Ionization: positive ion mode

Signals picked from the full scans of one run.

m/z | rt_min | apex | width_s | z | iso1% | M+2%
682.582 | 16.06 | 1.9e1 | 4 | - | - | -
567.533 | 16.07 | 4.2e1 | 6 | - | - | -
113.971 | 16.07 | 2.2e1 | 4 | - | - | -
661.598 | 16.07 | 2.2e1 | 9 | - | - | -
702.625 | 16.07 | 2.1e1 | 6 | - | - | -
226.944 | 16.07 | 1.9e1 | 5 | - | - | -
517.412 | 16.07 | 1.6e1 | 6 | - | - | -
579.237 | 16.07 | 1.5e1 | 5 | - | - | -
141.962 | 16.08 | 7.8e1 | 8 | - | - | -
608.575 | 16.08 | 6.7e1 | 13 | - | - | -
621.570 | 16.08 | 3.5e1 | 8 | - | - | -
341.918 | 16.08 | 2.4e1 | 6 | - | - | -
756.516 | 16.08 | 2.0e1 | 4 | - | - | -
588.508 | 16.08 | 4.5e1 | 5 | 1 | 56 | -
811.440 | 16.08 | 4.3e1 | 6 | - | - | -
591.526 | 16.08 | 3.7e1 | 4 | - | - | -
637.602 | 16.08 | 2.9e1 | 4 | - | - | -
625.603 | 16.08 | 2.2e1 | 5 | - | - | -
650.379 | 16.08 | 2.0e1 | 4 | - | - | -
618.555 | 16.09 | 6.6e1 | 24 | - | - | -
644.566 | 16.09 | 5.4e1 | 11 | - | - | -
650.615 | 16.09 | 4.3e1 | 7 | - | - | -
508.456 | 16.09 | 3.3e1 | 9 | 1 | 52 | -
633.573 | 16.09 | 2.9e1 | 6 | - | - | -
647.576 | 16.09 | 2.8e1 | 4 | - | - | -
542.532 | 16.09 | 2.6e1 | 6 | - | - | -
658.587 | 16.10 | 4.1e1 | 6 | - | - | -
579.529 | 16.10 | 4.0e1 | 7 | - | - | -
510.473 | 16.10 | 3.9e1 | 11 | - | - | -
560.487 | 16.10 | 3.7e1 | 14 | - | - | -
145.957 | 16.10 | 2.4e1 | 13 | - | - | -
564.517 | 16.11 | 7.5e1 | 11 | - | - | -
636.598 | 16.11 | 5.3e1 | 17 | - | - | -
441.285 | 16.11 | 3.7e1 | 14 | - | - | -
600.512 | 16.11 | 3.3e1 | 9 | - | - | -
498.479 | 16.11 | 2.7e1 | 11 | - | - | -
551.513 | 16.11 | 2.4e1 | 4 | - | - | -
628.362 | 16.11 | 2.1e1 | 3 | - | - | -
712.607 | 16.11 | 1.9e1 | 3 | - | - | -
186.146 | 16.11 | 1.4e1 | 3 | - | - | -
606.558 | 16.12 | 7.5e1 | 28 | - | - | -
568.541 | 16.12 | 7.0e1 | 25 | - | - | -
284.290 | 16.12 | 2.4e1 | 5 | - | - | -
629.546 | 16.12 | 2.1e1 | 6 | - | - | -
524.491 | 16.13 | 5.2e1 | 8 | - | - | -
646.593 | 16.13 | 4.1e1 | 9 | - | - | -
146.984 | 16.13 | 3.5e1 | 30 | - | - | -
672.599 | 16.13 | 3.4e1 | 11 | - | - | -
496.460 | 16.13 | 3.0e1 | 6 | - | - | -
515.327 | 16.13 | 1.6e1 | 5 | - | - | -
500.491 | 16.13 | 1.5e1 | 3 | - | - | -
702.649 | 16.13 | 1.3e1 | 4 | - | - | -
538.505 | 16.13 | 5.3e1 | 5 | - | - | -
606.358 | 16.13 | 3.5e1 | 5 | - | - | -
560.469 | 16.13 | 3.2e1 | 3 | - | - | -
617.545 | 16.13 | 2.1e1 | 12 | - | - | -
610.585 | 16.14 | 4.8e1 | 11 | - | - | -
494.796 | 16.14 | 1.3e1 | 4 | - | - | -
607.567 | 16.15 | 4.8e1 | 8 | - | - | -
182.966 | 16.15 | 4.5e1 | 4 | - | - | -
688.618 | 16.15 | 2.5e1 | 7 | - | - | -
525.485 | 16.15 | 2.3e1 | 7 | - | - | -
113.973 | 16.15 | 1.5e1 | 4 | - | - | -
493.409 | 16.15 | 1.3e1 | 5 | - | - | -
184.985 | 16.16 | 6.7e1 | 14 | - | - | -
658.573 | 16.16 | 3.8e1 | 5 | - | - | -
311.299 | 16.16 | 3.6e1 | 6 | - | - | -
223.988 | 16.16 | 2.9e1 | 3 | - | - | -
677.622 | 16.16 | 2.3e1 | 3 | - | - | -
453.759 | 16.16 | 1.9e1 | 6 | - | - | -
601.243 | 16.16 | 1.5e1 | 5 | - | - | -
638.613 | 16.17 | 4.7e1 | 5 | - | - | -
621.580 | 16.17 | 3.2e1 | 4 | - | - | -
584.346 | 16.17 | 3.1e1 | 5 | - | - | -
570.570 | 16.17 | 2.2e1 | 4 | - | - | -
590.524 | 16.18 | 6.7e1 | 3 | - | - | -
548.490 | 16.18 | 4.5e1 | 12 | - | - | -
619.571 | 16.18 | 3.6e1 | 6 | - | - | -
716.643 | 16.18 | 2.7e1 | 3 | - | - | -
633.580 | 16.18 | 2.5e1 | 5 | - | - | -
528.507 | 16.18 | 2.2e1 | 5 | - | - | -
527.513 | 16.18 | 2.2e1 | 3 | - | - | -
504.422 | 16.18 | 1.7e1 | 2 | - | - | -
268.217 | 16.19 | 4.4e1 | 4 | - | - | -
660.598 | 16.19 | 3.9e1 | 5 | - | - | -
553.527 | 16.19 | 3.5e1 | 4 | - | - | -
575.496 | 16.19 | 2.7e1 | 3 | - | - | -
494.440 | 16.19 | 2.4e1 | 5 | - | - | -
182.188 | 16.19 | 2.0e1 | 8 | - | - | -
663.605 | 16.19 | 1.6e1 | 3 | - | - | -
102.134 | 16.19 | 1.6e1 | 8 | - | - | -
588.513 | 16.19 | 4.9e1 | 13 | - | - | -
605.534 | 16.19 | 3.3e1 | 4 | - | - | -
715.146 | 16.19 | 2.9e1 | 9 | - | - | -
563.513 | 16.19 | 2.2e1 | 6 | - | - | -
782.513 | 16.19 | 1.6e1 | 7 | - | - | -
273.162 | 16.20 | 3.6e1 | 12 | - | - | -
664.625 | 16.20 | 3.6e1 | 6 | - | - | -
674.610 | 16.20 | 3.2e1 | 7 | - | - | -
678.633 | 16.20 | 2.6e1 | 5 | - | - | -
547.465 | 16.20 | 2.1e1 | 5 | - | - | -
661.611 | 16.20 | 2.0e1 | 4 | - | - | -
485.319 | 16.20 | 1.4e1 | 4 | - | - | -
554.519 | 16.21 | 4.8e1 | 7 | - | - | -
647.578 | 16.21 | 2.8e1 | 5 | - | - | -
562.836 | 16.21 | 2.8e1 | 4 | - | - | -
617.378 | 16.21 | 2.0e1 | 4 | - | - | -
523.478 | 16.21 | 1.8e1 | 8 | - | - | -
470.448 | 16.21 | 1.6e1 | 5 | - | - | -
566.528 | 16.22 | 7.9e1 | 25 | 1 | 55 | -
608.568 | 16.22 | 6.1e1 | 12 | - | - | -
569.545 | 16.22 | 2.6e1 | 4 | - | - | -
690.631 | 16.22 | 2.5e1 | 6 | - | - | -
223.984 | 16.22 | 2.2e1 | 13 | - | - | -
484.454 | 16.22 | 2.1e1 | 5 | - | - | -
577.514 | 16.23 | 2.8e1 | 4 | - | - | -
686.616 | 16.23 | 2.0e1 | 3 | - | - | -
613.493 | 16.23 | 1.2e1 | 4 | - | - | -
540.323 | 16.24 | 8.0e1 | 3 | - | - | -
604.540 | 16.24 | 6.7e1 | 38 | - | - | -
590.532 | 16.24 | 5.9e1 | 3 | - | - | -
413.252 | 16.24 | 3.3e1 | 5 | - | - | -
520.453 | 16.24 | 3.2e1 | 3 | - | - | -
593.555 | 16.24 | 2.9e1 | 2 | - | - | -
565.528 | 16.24 | 2.7e1 | 4 | - | - | -
500.494 | 16.24 | 1.8e1 | 8 | - | - | -
632.569 | 16.24 | 5.2e1 | 19 | - | - | -
672.584 | 16.24 | 3.1e1 | 5 | - | - | -
647.596 | 16.24 | 2.5e1 | 12 | - | - | -
550.499 | 16.25 | 6.4e1 | 19 | - | - | -
621.557 | 16.25 | 3.5e1 | 6 | - | - | -
140.996 | 16.25 | 3.5e1 | 7 | - | - | -
663.625 | 16.25 | 2.5e1 | 5 | - | - | -
471.299 | 16.25 | 2.1e1 | 5 | - | - | -
443.308 | 16.25 | 1.6e1 | 6 | - | - | -
633.106 | 16.26 | 6.8e1 | 2 | - | - | -
616.535 | 16.26 | 5.1e1 | 4 | - | - | -
658.585 | 16.26 | 3.4e1 | 4 | - | - | -
129.988 | 16.26 | 2.1e1 | 4 | - | - | -
700.638 | 16.26 | 1.4e1 | 5 | - | - | -
578.531 | 16.27 | 7.6e1 | 5 | - | - | -
518.310 | 16.27 | 5.9e1 | 4 | 2 | 51 | -
642.560 | 16.27 | 3.4e1 | 5 | - | - | -
583.569 | 16.27 | 3.0e1 | 6 | - | - | -
102.133 | 16.27 | 2.6e1 | 6 | - | - | -
558.455 | 16.27 | 2.3e1 | 4 | - | - | -
186.982 | 16.27 | 2.1e1 | 5 | - | - | -
651.615 | 16.27 | 2.1e1 | 3 | - | - | -
544.464 | 16.27 | 1.5e1 | 4 | - | - | -
383.266 | 16.27 | 1.5e1 | 8 | - | - | -
538.512 | 16.28 | 4.9e1 | 3 | - | - | -
662.606 | 16.28 | 3.9e1 | 3 | - | - | -
609.567 | 16.28 | 3.4e1 | 8 | - | - | -
515.828 | 16.28 | 1.9e1 | 4 | - | - | -
170.094 | 16.28 | 1.4e1 | 3 | - | - | -
606.557 | 16.29 | 7.4e1 | 9 | 1 | 49 | -
590.527 | 16.29 | 6.2e1 | 21 | - | - | -
534.471 | 16.29 | 4.1e1 | 6 | - | - | -
546.472 | 16.29 | 3.1e1 | 4 | - | - | -
532.454 | 16.29 | 3.1e1 | 8 | - | - | -
512.491 | 16.29 | 3.1e1 | 5 | - | - | -
553.524 | 16.29 | 2.9e1 | 3 | - | - | -
612.481 | 16.29 | 2.1e1 | 4 | - | - | -
592.545 | 16.30 | 8.1e1 | 6 | - | - | -
564.509 | 16.30 | 7.4e1 | 11 | - | - | -
141.965 | 16.30 | 6.8e1 | 4 | - | - | -
496.296 | 16.30 | 6.1e1 | 4 | 2 | 55 | -
524.482 | 16.30 | 4.8e1 | 11 | - | - | -
638.626 | 16.30 | 3.1e1 | 8 | - | - | -
645.559 | 16.30 | 2.6e1 | 4 | - | - | -
631.565 | 16.30 | 2.4e1 | 9 | - | - | -
684.604 | 16.30 | 1.7e1 | 3 | - | - | -
561.486 | 16.30 | 1.7e1 | 4 | - | - | -
607.259 | 16.30 | 6.4e1 | 4 | - | - | -
969.596 | 16.30 | 3.3e1 | 4 | - | - | -
649.600 | 16.30 | 3.0e1 | 13 | - | - | -
496.464 | 16.30 | 2.9e1 | 3 | 3 | 114 | -
113.970 | 16.30 | 1.4e1 | 4 | - | - | -
552.515 | 16.31 | 6.6e1 | 17 | - | - | -
662.619 | 16.31 | 4.2e1 | 5 | - | - | -
606.243 | 16.31 | 3.5e1 | 3 | - | - | -
925.568 | 16.32 | 5.4e1 | 5 | 1 | 56 | -
560.478 | 16.32 | 3.1e1 | 6 | - | - | -
531.420 | 16.32 | 1.7e1 | 3 | - | - | -
715.168 | 16.32 | 1.7e1 | 5 | - | - | -
608.571 | 16.33 | 6.0e1 | 15 | - | - | -
646.585 | 16.33 | 5.0e1 | 4 | - | - | -
141.961 | 16.33 | 4.6e1 | 5 | - | - | -
642.556 | 16.33 | 2.6e1 | 7 | - | - | -
453.767 | 16.33 | 2.0e1 | 6 | - | - | -
634.579 | 16.34 | 5.7e1 | 5 | 1 | 48 | -
538.495 | 16.34 | 5.1e1 | 3 | - | - | -
562.503 | 16.34 | 4.9e1 | 14 | 1 | 52 | -
508.456 | 16.34 | 3.4e1 | 14 | - | - | -
534.464 | 16.34 | 3.2e1 | 7 | - | - | -
927.165 | 16.34 | 2.1e1 | 9 | - | - | -
102.080 | 16.34 | 1.2e1 | 8 | - | - | -
580.544 | 16.35 | 7.0e1 | 11 | - | - | -
582.558 | 16.35 | 6.3e1 | 21 | - | - | -
660.589 | 16.35 | 4.2e1 | 11 | - | - | -
